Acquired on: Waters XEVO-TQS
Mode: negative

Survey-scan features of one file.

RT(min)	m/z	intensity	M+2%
0.99	432.209	1.7e6	-
0.99	256.032	1.6e6	-
0.99	255.632	1.5e6	-
0.99	197.811	1.4e6	-
1.02	255.499	2.5e6	-
1.02	584.222	2.2e6	-
1.02	257.629	2.2e6	-
1.02	257.828	2.1e6	-
1.02	109.044	2.0e6	-
1.02	586.084	2.0e6	-
1.02	255.699	1.8e6	-
1.02	430.013	1.7e6	-
1.02	586.151	1.5e6	-
1.02	528.141	1.4e6	-
1.05	257.762	2.1e6	-
1.05	584.288	2.0e6	-
1.05	586.217	1.9e6	-
1.05	586.351	1.7e6	-
1.05	255.899	1.4e6	-
1.05	556.547	1.4e6	-
1.05	584.155	1.4e6	-
1.09	257.495	2.1e6	-
1.09	528.274	1.8e6	-
1.12	403.934	2.4e6	-
1.12	403.867	1.9e6	-
1.12	586.617	1.6e6	-
1.12	134.863	1.4e6	-
1.15	690.792	1.5e6	-
1.22	367.143	2.4e6	-
1.22	584.954	1.6e6	-
1.25	530.137	1.8e6	-
1.25	109.177	1.8e6	-
1.25	585.087	1.4e6	-
1.25	110.575	1.4e6	-
1.29	430.013	1.9e6	-
1.32	108.911	1.8e6	-
1.32	530.270	1.4e6	-
1.35	134.930	1.7e6	-
1.39	585.353	1.6e6	-
1.39	517.031	1.5e6	-
1.39	110.641	1.5e6	-
1.42	404.333	1.8e6	-
1.42	108.445	1.4e6	-
1.45	110.708	1.9e6	-
1.45	265.413	1.4e6	-
1.49	403.934	1.8e6	-
1.49	556.215	1.7e6	-
1.49	265.147	1.4e6	-
1.52	108.845	2.4e6	-
1.52	586.617	1.7e6	-
1.52	585.419	1.6e6	-
1.52	380.914	1.5e6	-
1.52	432.142	1.4e6	-
1.56	108.645	2.1e6	-
1.56	293.358	1.4e6	-
1.59	558.210	2.9e6	-
1.59	403.069	1.4e6	-
1.66	111.174	1.9e6	-
1.66	264.814	1.9e6	-
1.66	584.687	1.8e6	-
1.66	586.683	1.6e6	-
1.66	429.947	1.4e6	-
1.69	420.965	3.1e6	-
1.69	111.107	1.5e6	-
1.69	168.800	1.5e6	-
1.69	120.956	1.5e6	-
1.69	431.943	1.4e6	-
1.72	138.057	4.5e6	-
1.72	528.141	2.1e6	-
1.72	430.412	1.7e6	-
1.72	604.445	1.6e6	-
1.76	110.774	1.7e6	-
1.76	168.999	1.6e6	-
1.76	264.881	1.6e6	-
1.76	136.726	1.4e6	-
1.76	586.284	1.4e6	-
1.79	165.140	3.1e6	-
1.79	339.465	2.4e6	-
1.79	120.690	1.9e6	-
1.79	528.341	1.6e6	-
1.79	297.150	1.5e6	-
1.79	326.159	1.5e6	-
1.79	340.264	1.4e6	-
1.82	311.056	4.1e6	-
1.82	164.874	4.1e6	-
1.82	138.190	3.8e6	-
1.82	165.206	3.6e6	-
1.82	164.608	3.5e6	-
1.82	138.257	3.4e6	-
1.82	108.978	2.7e6	-
1.82	339.000	2.6e6	-
1.82	338.667	2.5e6	-
1.82	326.225	2.5e6	-
1.82	121.222	2.3e6	-
1.82	403.734	2.1e6	-
1.82	134.597	1.6e6	-
1.82	169.132	1.4e6	-
1.86	311.189	6.1e6	-
1.86	325.094	5.8e6	-
1.86	325.028	5.8e6	-
1.86	324.895	5.2e6	-
1.86	325.161	5.2e6	-
1.86	324.961	4.7e6	-
1.86	137.791	4.6e6	-
1.86	164.940	4.6e6	-
1.86	324.695	4.5e6	-
1.86	339.332	4.4e6	-
1.86	324.762	4.3e6	-
1.86	338.933	3.9e6	-
1.86	324.828	3.8e6	-
1.86	339.399	3.5e6	-
1.86	339.066	2.8e6	-
1.86	120.889	2.7e6	-
1.86	121.022	2.6e6	-
1.86	310.657	2.4e6	-
1.86	338.800	2.3e6	-
1.86	528.540	2.1e6	-
1.86	338.734	2.1e6	-
1.86	168.866	1.7e6	-
1.86	404.466	1.5e6	-
1.86	604.312	1.4e6	-
1.89	325.294	6.7e6	-
1.89	339.133	5.3e6	-
1.89	325.494	5.2e6	-
1.89	338.867	4.7e6	-
1.89	310.989	4.6e6	-
1.89	311.255	4.4e6	-
1.89	310.923	4.2e6	-
1.89	311.122	4.2e6	-
1.89	310.723	3.5e6	-
1.89	326.292	2.7e6	-
1.89	120.556	2.3e6	-
1.89	151.033	2.2e6	-
1.89	297.084	2.1e6	-
1.89	528.474	1.8e6	-
1.89	297.217	1.8e6	-
1.89	584.621	1.7e6	-
1.89	325.959	1.7e6	-
1.89	135.129	1.6e6	-
1.89	296.751	1.6e6	-
1.89	326.359	1.6e6	-
1.92	310.856	3.6e6	-
1.92	137.658	3.6e6	-
1.92	310.790	3.6e6	-
1.92	164.674	3.5e6	-
1.92	324.629	2.9e6	-
1.92	108.712	2.4e6	-
1.92	120.756	2.2e6	-
1.92	165.340	2.1e6	-
1.92	188.163	1.7e6	-
1.92	430.812	1.6e6	-
1.96	137.924	4.5e6	-
1.96	232.212	3.8e6	-
1.96	164.741	3.2e6	-
1.96	120.823	1.9e6	-
1.96	586.351	1.6e6	-
1.96	168.733	1.5e6	-
1.96	604.645	1.5e6	-
1.96	450.704	1.4e6	-
1.99	109.044	1.9e6	-
2.02	165.273	3.4e6	-
2.02	231.679	3.3e6	-
2.02	137.525	3.1e6	-
2.02	121.155	2.4e6	-
2.02	584.355	2.1e6	-
2.02	138.390	2.1e6	-
2.02	604.512	2.0e6	-
2.02	168.467	1.5e6	-
2.06	137.725	4.6e6	-
2.06	137.858	4.4e6	-
2.06	231.879	3.6e6	-
2.06	231.546	2.6e6	-
2.06	120.623	1.8e6	-
2.06	121.288	1.7e6	-
2.09	231.613	3.3e6	-
2.09	165.073	3.2e6	-
2.09	137.458	1.7e6	-
2.09	548.232	1.6e6	-
2.12	231.945	4.7e6	-
2.12	165.007	3.7e6	-
2.12	164.807	3.5e6	-
2.12	197.811	2.6e6	-
2.12	196.081	1.6e6	-
2.12	169.066	1.6e6	-
2.12	195.349	1.4e6	-
2.12	421.764	1.4e6	-
2.16	231.746	4.4e6	-
2.16	231.812	3.7e6	-
2.16	138.324	3.4e6	-
2.16	164.541	2.9e6	-
2.16	187.897	2.2e6	-
2.16	423.294	1.6e6	-
2.16	548.298	1.6e6	-
2.16	199.874	1.5e6	-
2.19	197.678	4.3e6	-
2.19	138.124	4.2e6	-
2.19	137.991	3.9e6	-
2.19	232.145	3.2e6	-
2.19	450.637	2.5e6	-
2.19	231.480	2.3e6	-
2.19	197.612	2.0e6	-
2.19	604.379	1.7e6	-
2.19	197.545	1.7e6	-
2.22	195.615	3.5e6	-
2.22	232.012	3.2e6	-
2.22	195.482	2.9e6	-
2.22	197.279	2.1e6	-
2.22	197.479	2.0e6	-
2.22	199.807	2.0e6	-
2.22	614.823	2.0e6	-
2.22	614.756	1.9e6	-
2.22	231.413	1.7e6	-
2.22	187.963	1.7e6	-
2.22	614.690	1.6e6	-
2.22	423.494	1.5e6	-
2.26	232.078	3.2e6	-
2.26	164.475	2.9e6	-
2.26	198.077	2.0e6	-
2.26	450.704	1.7e6	-
2.26	110.841	1.6e6	-
2.26	195.416	1.6e6	-
2.26	528.074	1.4e6	-
2.29	137.592	3.4e6	-
2.29	422.895	1.4e6	-
2.29	168.667	1.4e6	-
2.32	110.774	2.0e6	-
2.32	108.578	1.8e6	-
2.36	259.824	2.8e6	-
2.36	109.044	2.3e6	-
2.36	199.940	2.1e6	-
2.36	161.147	1.6e6	-
2.36	108.645	1.5e6	-
2.36	528.407	1.4e6	-
2.39	528.540	1.8e6	-
2.42	197.345	1.7e6	-
2.42	110.508	1.5e6	-
2.42	556.281	1.5e6	-
2.42	586.484	1.4e6	-
2.46	258.028	3.6e6	-
2.49	108.778	1.8e6	-
2.49	584.022	1.7e6	-
2.49	530.004	1.7e6	-
2.49	423.094	1.6e6	-
2.49	442.122	1.4e6	-
2.49	528.274	1.4e6	-
2.52	255.566	3.2e6	-
2.52	219.836	1.7e6	-
2.56	257.495	3.2e6	-
2.56	528.208	2.2e6	-
2.56	528.341	2.0e6	-
2.56	324.961	1.7e6	-
2.56	439.793	1.5e6	-
2.63	431.743	4.1e6	-
2.63	433.739	2.7e6	-
2.63	434.737	1.6e6	-
2.63	586.284	1.4e6	-
2.66	430.612	7.3e6	-
2.69	434.338	4.0e6	-
2.69	259.558	2.6e6	-
2.69	441.855	1.9e6	-
2.69	528.074	1.7e6	-
2.69	219.702	1.7e6	-
2.73	432.009	1.1e7	-
2.73	402.936	6.0e6	-
2.73	431.144	5.6e6	-
2.73	406.395	3.9e6	-
2.73	433.207	3.8e6	-
2.76	430.146	1.5e7	-
2.76	430.013	1.4e7	-
2.76	403.801	1.4e7	-
2.76	429.814	1.1e7	-
2.76	404.533	1.0e7	-
2.76	432.076	9.6e6	-
2.76	431.943	9.4e6	-
2.76	405.398	4.3e6	-
2.76	429.681	4.3e6	-
2.76	406.462	3.1e6	-
2.76	441.057	2.5e6	-
2.76	110.907	1.6e6	-
2.79	429.947	1.8e7	-
2.79	432.209	1.4e7	-
2.79	430.080	1.3e7	-
2.79	432.142	1.3e7	-
2.79	432.275	1.2e7	-
2.79	431.876	1.0e7	-
2.79	431.810	9.1e6	-
2.79	429.747	7.5e6	-
2.79	406.262	4.1e6	-
2.79	404.998	4.0e6	-
2.79	405.797	3.9e6	-
2.79	433.938	3.8e6	-
2.79	440.591	3.2e6	-
2.79	373.862	2.4e6	-
2.79	434.072	2.0e6	-
2.79	108.445	1.6e6	-
2.83	401.805	1.7e7	-
2.83	404.067	1.6e7	-
2.83	403.867	1.5e7	-
2.83	429.880	1.5e7	-
2.83	401.672	8.5e6	-
2.83	440.126	6.3e6	-
2.83	440.325	5.0e6	-
2.83	431.277	4.9e6	-
2.83	431.410	4.6e6	-
2.83	440.857	3.3e6	-
2.83	255.300	3.2e6	-
2.83	256.165	3.0e6	-
2.83	138.057	2.8e6	-
2.83	401.605	2.4e6	-
2.83	108.911	2.0e6	-
2.83	442.388	1.6e6	-
2.83	219.569	1.4e6	-
2.86	401.938	2.5e7	-
2.86	402.138	2.5e7	-
2.86	402.005	2.3e7	-
2.86	401.871	2.3e7	-
2.86	401.738	1.5e7	-
2.86	404.000	1.5e7	-
2.86	412.117	1.2e7	-
2.86	450.238	6.9e6	-
2.86	450.171	6.3e6	-
2.86	405.331	6.0e6	-
2.86	255.433	5.1e6	-
2.86	413.980	5.0e6	-
2.86	440.392	4.8e6	-
2.86	406.063	4.0e6	-
2.86	255.499	4.0e6	-
2.86	256.032	3.6e6	-
2.86	374.328	3.2e6	-
2.86	441.124	3.0e6	-
2.86	405.730	3.0e6	-
2.86	442.321	2.9e6	-
2.86	413.780	2.8e6	-
2.86	374.062	2.5e6	-
2.86	433.539	2.0e6	-
2.86	259.758	2.0e6	-
2.86	442.521	1.9e6	-
2.86	259.425	1.8e6	-
2.86	434.471	1.5e6	-
2.89	402.071	2.2e7	-
2.89	403.934	1.7e7	-
2.89	404.133	1.6e7	-
2.89	412.184	1.3e7	-
2.89	403.734	1.1e7	-
2.89	411.851	8.9e6	-
2.89	403.402	8.1e6	-
2.89	439.860	5.2e6	-
2.89	414.246	4.4e6	-
2.89	255.766	4.3e6	-
2.89	411.718	4.1e6	-
2.89	257.762	4.1e6	-
2.89	405.996	3.9e6	-
2.89	413.514	3.8e6	-
2.89	413.381	3.3e6	-
2.89	405.597	3.2e6	-
2.89	257.429	3.2e6	-
2.89	373.929	3.0e6	-
2.89	449.772	2.4e6	-
2.89	442.122	2.3e6	-
2.89	415.244	2.2e6	-
2.89	413.581	2.2e6	-
2.89	137.725	2.1e6	-
2.89	440.924	2.0e6	-
2.89	439.727	1.9e6	-
2.89	375.925	1.7e6	-
2.93	412.050	1.1e7	-
2.93	411.984	9.6e6	-
2.93	403.668	8.3e6	-
2.93	450.371	7.5e6	-
2.93	449.972	5.4e6	-
2.93	450.038	5.2e6	-
2.93	430.945	4.8e6	-
2.93	257.828	4.8e6	-
2.93	414.113	4.4e6	-
2.93	255.899	4.4e6	-
2.93	406.129	3.6e6	-
2.93	374.195	3.5e6	-
2.93	255.366	3.4e6	-
2.93	412.849	2.9e6	-
2.93	413.315	2.7e6	-
2.93	373.995	2.7e6	-
2.93	450.970	2.3e6	-
2.93	137.991	2.2e6	-
2.93	376.191	2.1e6	-
2.93	414.645	1.7e6	-
2.93	451.702	1.7e6	-
2.96	422.229	1.7e7	-
2.96	421.963	1.4e7	-
2.96	421.897	1.1e7	-
2.96	412.250	1.1e7	-
2.96	163.077	7.2e6	-
2.96	450.105	6.2e6	-
2.96	421.764	5.7e6	-
2.96	423.227	5.3e6	-
2.96	440.259	5.1e6	-
2.96	255.832	4.8e6	-
2.96	423.161	4.7e6	-
2.96	440.059	4.5e6	-
2.96	255.965	3.9e6	-
2.96	451.103	3.2e6	-
